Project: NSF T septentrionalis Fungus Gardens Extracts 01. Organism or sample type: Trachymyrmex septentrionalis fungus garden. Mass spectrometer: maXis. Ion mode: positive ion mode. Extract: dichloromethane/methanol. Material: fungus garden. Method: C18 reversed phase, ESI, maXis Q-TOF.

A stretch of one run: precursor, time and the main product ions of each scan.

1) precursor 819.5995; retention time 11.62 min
189.0458 14
268.9599 12
601.4551 13
601.5212 13
693.3905 12
705.4473 18
705.4986 31
707.5081 13
708.5461 12
759.5770 12
816.5801 12
817.5878 27
817.6906 12
819.5985 100

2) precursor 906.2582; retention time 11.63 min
221.0825 51
225.0412 36
239.0953 88
281.0495 22
299.0603 85
341.0204 34
344.9769 23
355.0689 84
356.0746 25
357.0679 20
359.0295 71
360.0246 24
429.0869 100
430.0867 49

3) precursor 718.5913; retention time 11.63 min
189.1652 5
251.0542 5
269.2244 7
327.0707 10
328.0853 5
453.2196 54
523.4666 12
579.3589 41
580.3657 7
661.4604 5
672.6718 5
705.4946 100
716.5912 11
718.5891 60

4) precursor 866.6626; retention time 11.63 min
283.1196 11
293.1782 7
332.1540 9
349.1353 10
390.2154 8
437.3498 9
554.0013 8
554.0608 9
573.0526 8
605.0458 8
726.5493 8
742.9778 8
819.6541 7
866.6671 100

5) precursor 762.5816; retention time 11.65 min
227.0454 12
271.1076 12
328.0701 13
353.1995 14
448.3098 12
453.2212 42
579.3548 51
580.3555 12
599.5125 12
650.4807 18
705.5012 100
706.4960 14
760.6336 20
762.5895 41

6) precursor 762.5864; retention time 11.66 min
184.0791 26
292.0509 25
306.1249 24
337.2236 26
494.3470 39
579.3610 100
606.4783 28
607.4686 26
650.4569 40
651.4645 30
705.4938 99
706.4886 55
706.5270 52
760.5482 36

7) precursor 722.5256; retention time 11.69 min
327.0797 14
453.2154 25
454.2265 7
579.3585 53
580.3633 16
581.3619 4
705.4990 100
705.6637 3
706.4998 56
707.5051 7
718.5934 18
719.5059 3
719.5986 41
720.6045 15

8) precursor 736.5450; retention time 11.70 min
453.2191 30
579.3611 27
593.3743 47
599.4983 16
676.5873 26
705.5037 19
719.5125 100
720.5181 55
720.6003 19
721.5208 41
732.5577 23
732.5875 29
733.5777 27
734.5767 25

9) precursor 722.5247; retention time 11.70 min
327.0796 10
328.0773 6
453.2167 21
454.2242 10
579.3610 60
580.3638 25
581.4064 3
705.5015 100
706.5031 40
707.5119 6
718.5956 25
719.5070 6
719.5978 35
720.6053 11

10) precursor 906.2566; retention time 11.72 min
221.0857 14
239.0932 51
240.0994 14
281.0482 24
299.0621 43
341.0167 33
355.0677 100
356.0713 45
359.0270 43
360.0302 16
373.0760 15
429.0863 91
430.1018 30
431.0835 20

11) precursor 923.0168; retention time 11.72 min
226.0552 23
353.2964 28
355.0694 24
371.1065 34
372.0975 30
378.1643 32
504.1172 34
569.2298 28
645.2399 57
728.1390 28
800.5709 27
919.6329 22
919.7120 28
923.0105 100

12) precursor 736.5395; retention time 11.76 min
579.3542 20
580.3600 20
593.3723 19
594.3808 16
676.5873 100
677.5916 57
678.5893 22
719.5103 70
720.5118 48
721.5020 14
721.5392 17
733.5709 21
734.0487 11
734.6433 14

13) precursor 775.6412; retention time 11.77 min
225.0404 16
299.0670 19
341.0219 12
355.0748 28
371.0992 10
429.0784 10
464.3517 9
523.2648 9
608.4458 9
644.6141 11
718.5778 14
719.5178 11
723.5546 8
775.6441 100

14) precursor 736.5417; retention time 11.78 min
299.0753 5
453.2193 9
576.5186 5
579.3507 12
593.3806 9
594.3685 9
676.5811 100
677.5894 53
678.5886 14
719.5129 42
720.5112 11
721.5280 5
732.6155 7
734.6887 6

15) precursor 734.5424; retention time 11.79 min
497.3467 3
569.3676 3
579.3547 4
593.3734 10
594.3795 5
676.5812 100
677.5848 41
679.5797 4
697.5468 3
719.5154 26
720.5232 18
731.6198 3
732.5507 4
732.6176 3

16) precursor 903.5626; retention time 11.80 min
344.9677 14
355.0675 38
356.0790 23
359.0355 17
373.0740 14
429.0848 39
519.2320 23
520.2452 45
606.2814 44
885.5434 70
886.5645 52
887.5719 33
887.6496 18
903.5599 100

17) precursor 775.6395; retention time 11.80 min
184.9649 11
224.0662 8
279.9611 8
299.0578 15
300.0652 19
355.0624 15
356.0653 13
359.0190 9
377.1729 8
476.2814 9
593.3851 10
773.5663 8
773.6042 10
775.6382 100

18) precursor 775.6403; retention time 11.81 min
282.0650 5
355.0679 12
356.0703 7
370.1665 5
371.2375 6
374.2105 5
593.3646 8
676.5917 5
689.3990 5
719.5368 9
772.5767 6
773.5368 5
773.6174 4
775.6406 100

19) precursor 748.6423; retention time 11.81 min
248.0407 15
262.0697 15
371.2420 21
559.4630 14
676.5806 29
677.5908 100
678.5997 50
690.4900 19
692.5264 15
745.5703 15
746.5414 14
746.5775 16
746.6520 19
748.6362 61

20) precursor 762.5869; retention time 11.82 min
194.0160 7
216.1430 8
316.1875 9
352.1420 9
492.3364 9
606.4737 10
650.4669 67
651.4585 22
652.4739 14
677.5871 8
705.5050 11
719.5145 7
760.6005 8
762.5875 100

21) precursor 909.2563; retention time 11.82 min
221.0836 19
225.0452 44
239.0928 62
281.0515 19
299.0604 70
301.0591 28
341.0178 21
355.0685 100
357.0695 31
359.0320 50
360.0274 22
429.0856 30
430.0917 45
432.0826 26

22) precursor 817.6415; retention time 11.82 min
291.1211 100
306.1319 53
331.1655 57
397.2782 61
446.3401 50
503.3145 61
560.4531 59
710.5215 72
730.6581 62
737.5249 47
760.9804 50
762.6315 68
798.4033 50
815.6058 81

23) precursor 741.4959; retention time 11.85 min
259.2404 3
298.2745 3
335.2367 3
417.2990 3
544.3797 3
593.3837 3
594.3820 4
599.5037 4
676.5784 15
677.0082 2
720.5082 6
721.5246 3
739.4762 3
741.4964 100

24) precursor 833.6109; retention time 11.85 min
237.1014 7
255.1543 8
262.0422 9
285.1002 7
429.0833 8
478.2391 13
679.4650 9
722.4942 11
787.9697 7
814.5705 7
829.4104 8
830.2149 7
831.6243 37
833.6069 100

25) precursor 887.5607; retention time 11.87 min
453.2180 9
503.2365 16
560.2538 10
591.2510 14
592.2698 24
593.2643 41
594.2744 16
603.4044 10
610.2883 9
869.5529 19
875.5078 10
884.6474 16
885.5512 64
887.5637 100

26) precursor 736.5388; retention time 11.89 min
232.2136 6
453.2136 15
469.3151 5
579.3530 20
580.3613 24
593.3766 63
594.3713 24
676.5877 14
677.5792 9
719.5121 100
720.5129 35
721.5143 12
733.5764 8
734.6205 6

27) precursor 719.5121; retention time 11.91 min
195.0038 25
453.2121 23
523.4687 22
553.4475 20
579.3541 83
593.3671 70
594.3672 24
603.5324 25
664.5801 28
705.5052 43
706.5201 51
715.6727 30
716.5726 28
719.5140 100

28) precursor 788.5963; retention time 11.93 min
262.1844 10
278.0573 11
418.2520 29
419.2480 14
428.3632 15
436.1659 11
576.4955 10
599.4354 11
633.5385 11
720.6096 100
721.6169 30
731.5946 12
785.4927 14
786.4950 10

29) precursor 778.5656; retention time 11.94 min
285.0020 24
341.0199 17
356.0716 43
371.0963 26
446.0601 21
479.3691 19
554.0024 19
593.3788 34
609.4579 19
719.5176 66
720.6095 100
721.6071 50
722.6218 28
763.5914 17

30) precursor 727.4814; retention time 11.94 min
327.0754 20
328.2487 10
374.2081 10
387.2419 14
443.3947 9
453.2253 10
580.3581 12
608.3774 12
677.4761 9
705.7836 10
720.4917 11
723.5348 11
724.6544 9
727.4827 100

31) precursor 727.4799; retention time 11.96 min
217.1919 11
227.0382 8
231.1490 9
280.2297 12
301.2696 8
394.3319 8
451.3275 9
665.5872 12
671.5032 9
706.5002 9
723.6673 12
725.3184 9
725.5682 8
727.4805 100

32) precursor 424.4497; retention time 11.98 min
242.2636 6
306.1524 10
370.2795 6
422.1431 3
424.4494 100

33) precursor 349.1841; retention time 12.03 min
236.0876 5
267.0040 7
331.1604 9
347.1601 7
347.3057 8
349.1803 100

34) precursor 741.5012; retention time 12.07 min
195.0049 3
198.9742 7
241.1562 3
263.2420 5
461.2062 5
551.5021 12
553.5011 4
581.3604 3
599.5044 52
600.5073 19
720.5146 5
721.5117 3
739.4497 24
741.4942 100

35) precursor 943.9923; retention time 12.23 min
189.1640 19
534.9577 18
549.4815 18
601.1855 18
645.7446 17
665.6142 19
679.6300 18
681.6384 20
682.6392 82
683.6419 57
684.6372 19
722.2119 21
814.4346 16
943.9961 100

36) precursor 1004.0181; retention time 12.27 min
214.9144 14
248.9026 15
337.2761 17
461.1343 14
490.3631 12
583.7288 12
778.3824 23
788.5952 25
812.4355 13
816.4880 16
858.1015 12
859.7908 22
943.9932 100
944.9944 34

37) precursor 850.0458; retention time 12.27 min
187.0915 11
230.0241 9
250.9400 17
266.9006 10
299.2570 21
479.3401 12
572.9728 10
578.2638 14
608.9286 10
625.0739 11
797.2673 11
808.0005 100
808.4909 9
809.0025 32

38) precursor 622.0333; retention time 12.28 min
210.8746 11
210.9066 13
258.9059 12
334.8545 12
398.6965 12
410.9955 12
431.3900 18
453.1156 12
461.7130 11
475.9866 12
522.0912 11
574.6096 11
588.7149 11
622.0282 100

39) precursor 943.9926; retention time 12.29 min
298.8956 5
335.1743 5
344.8909 4
346.1616 4
442.3880 4
619.4540 4
682.6403 9
683.6293 11
746.2377 6
766.8774 4
833.9642 5
881.8312 5
919.4685 4
943.9950 100

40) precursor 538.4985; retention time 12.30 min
186.0065 57
214.9118 100
358.8932 63
359.1627 71
373.2527 81
383.7241 70
390.2294 71
396.8525 69
425.7620 79
428.8409 59
442.7615 60
475.2555 62
490.2099 80
529.7678 58

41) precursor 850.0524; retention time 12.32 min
214.9245 9
316.8695 9
346.9045 9
431.0867 11
459.2187 14
577.3638 10
631.2604 9
761.3946 14
794.5151 9
808.0033 100
809.0189 20
810.0040 9
811.4155 9
833.5721 13

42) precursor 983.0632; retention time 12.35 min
230.8862 9
262.9207 9
429.0818 7
498.1671 7
664.0046 8
689.0940 9
707.6622 8
734.6594 9
832.9561 7
890.1345 11
922.0125 100
922.0930 10
923.0292 19
943.9948 24

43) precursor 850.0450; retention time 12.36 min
224.8567 8
236.8746 9
280.8874 9
288.8811 6
299.2759 11
389.8867 8
638.8140 9
757.4180 8
760.5009 6
774.4417 8
795.8882 8
807.7261 7
807.9943 100
809.0034 18

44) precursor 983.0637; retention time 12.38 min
226.9494 8
228.9087 7
241.1948 10
385.8149 9
658.8044 7
728.9794 13
737.6161 11
739.3876 13
784.4951 13
822.2138 8
828.9894 7
922.0088 100
923.0192 51
924.0309 15

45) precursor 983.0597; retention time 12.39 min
330.9467 10
493.2869 7
628.7377 9
775.1301 8
787.2969 10
794.5629 12
796.7306 7
833.4391 7
836.1886 9
875.1696 7
922.0054 100
923.0050 22
923.1077 9
924.0777 7

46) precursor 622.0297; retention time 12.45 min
362.3572 9
406.7727 10
408.2454 10
419.7641 11
423.9990 10
435.2008 9
460.1837 10
465.2186 10
478.9588 11
497.8147 9
501.2841 10
520.4325 12
540.0045 16
622.0337 100

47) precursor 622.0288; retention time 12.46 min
250.9399 9
327.7827 9
356.8753 9
380.7678 10
410.8123 11
418.9063 9
456.5142 13
479.8162 12
498.8731 12
525.9464 9
539.9977 10
558.0050 10
603.0000 9
622.0286 100

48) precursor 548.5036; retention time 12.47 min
230.9052 78
283.0251 73
311.1920 46
362.4163 52
366.9154 61
370.1887 74
382.8758 61
395.4754 70
409.3175 100
417.7730 56
422.0129 83
443.7666 57
463.7595 59
486.1992 62

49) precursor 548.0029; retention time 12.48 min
256.8708 73
298.9217 75
330.8975 67
349.8631 68
358.3793 100
367.4435 81
376.8752 75
389.7481 99
397.9936 73
408.8976 68
420.2294 78
422.9655 83
432.8295 98
479.4501 84

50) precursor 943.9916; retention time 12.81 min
391.3919 5
451.5070 10
462.9001 7
498.4819 6
517.2866 6
626.7849 5
644.0660 5
702.6834 6
710.7496 7
724.8461 6
734.8964 5
749.0356 6
877.9298 6
943.9899 100

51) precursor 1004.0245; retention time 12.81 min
199.0962 14
385.4277 23
393.9934 15
431.3157 14
466.9836 17
689.1791 21
691.8319 16
709.7542 14
778.7733 12
824.5663 13
922.0121 14
925.3216 12
943.9938 100
945.0000 18

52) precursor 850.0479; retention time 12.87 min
332.9100 7
374.8264 6
450.8191 5
560.8104 5
568.9044 6
599.7444 5
606.2565 6
650.2373 5
664.8367 7
675.9977 6
742.6134 5
808.0013 100
808.9816 16
809.0367 13

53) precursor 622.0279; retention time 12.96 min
306.9351 13
332.9605 8
352.9404 8
366.9411 8
375.2192 13
397.9647 10
423.9660 12
424.9879 9
428.3284 14
440.8558 9
454.0093 12
541.0262 8
558.0041 12
622.0330 100

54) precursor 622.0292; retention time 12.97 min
270.0111 11
294.8742 10
309.9445 11
314.9878 19
356.0115 19
404.8370 9
445.2997 13
452.9753 12
477.9889 15
487.8975 15
539.9974 12
552.2224 12
558.0167 15
622.0296 100

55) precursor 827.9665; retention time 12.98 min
403.3652 11
477.9244 14
507.3908 10
519.8024 8
600.0235 8
615.9166 8
618.8665 9
641.0275 8
684.9963 12
710.4904 12
825.9669 100
826.0210 17
826.2515 11
827.9582 7

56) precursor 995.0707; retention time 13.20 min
531.8372 9
585.0114 9
602.9786 7
652.7925 11
660.7655 8
679.2214 11
712.5399 7
757.9444 10
774.6653 8
785.6319 9
850.6740 10
886.6671 7
922.0164 100
922.9890 10

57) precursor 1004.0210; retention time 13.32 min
295.1155 15
452.8875 9
494.7301 12
509.0708 12
686.2985 18
738.6717 20
743.7655 14
767.8165 19
816.7027 10
857.0563 13
943.9919 100
945.0037 39
996.1304 9
1001.9565 14

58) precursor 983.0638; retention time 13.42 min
293.0956 9
552.3062 10
554.9072 17
608.4588 15
650.8949 9
666.9359 16
680.0073 10
690.9579 14
759.7079 15
794.8127 11
852.9875 9
914.6263 9
922.0060 100
923.0201 27

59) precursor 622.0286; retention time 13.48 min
228.9682 7
291.9668 9
314.7377 8
389.9484 8
429.9243 8
455.9052 7
466.8123 10
475.9958 9
477.9738 9
521.2591 7
540.0042 36
541.0129 9
558.0103 9
622.0320 100

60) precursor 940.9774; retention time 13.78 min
235.1321 63
507.5046 71
516.7300 71
565.9558 66
577.7521 96
626.7172 67
636.7791 80
650.3904 82
653.8763 84
692.6334 62
714.8422 61
723.2505 100
779.5334 77
791.8453 66

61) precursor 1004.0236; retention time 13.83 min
344.9846 16
476.1512 15
529.6642 11
583.9555 15
649.7140 13
670.3267 16
694.0047 14
784.8089 11
798.8375 13
870.1430 13
922.0219 17
943.9868 100
945.0006 27
946.0067 20

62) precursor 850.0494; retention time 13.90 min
310.0073 8
335.7832 9
402.7999 7
530.9950 7
616.6635 7
616.7791 6
638.8135 6
653.1429 7
662.0174 9
808.0032 100
808.0901 10
809.0021 26
809.2543 7
810.0143 8

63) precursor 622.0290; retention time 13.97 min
287.9471 10
306.7428 12
331.9580 7
347.8219 8
353.9633 12
360.8485 11
383.8706 9
442.9453 12
455.9398 11
495.9982 10
540.0031 32
558.0314 13
558.9385 7
622.0287 100

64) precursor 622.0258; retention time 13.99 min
254.9891 8
284.9125 10
337.1059 7
343.8499 11
345.8660 7
393.9661 7
416.9996 9
455.9856 8
456.9956 8
488.8474 8
494.0042 8
540.0157 8
540.0596 10
622.0300 100
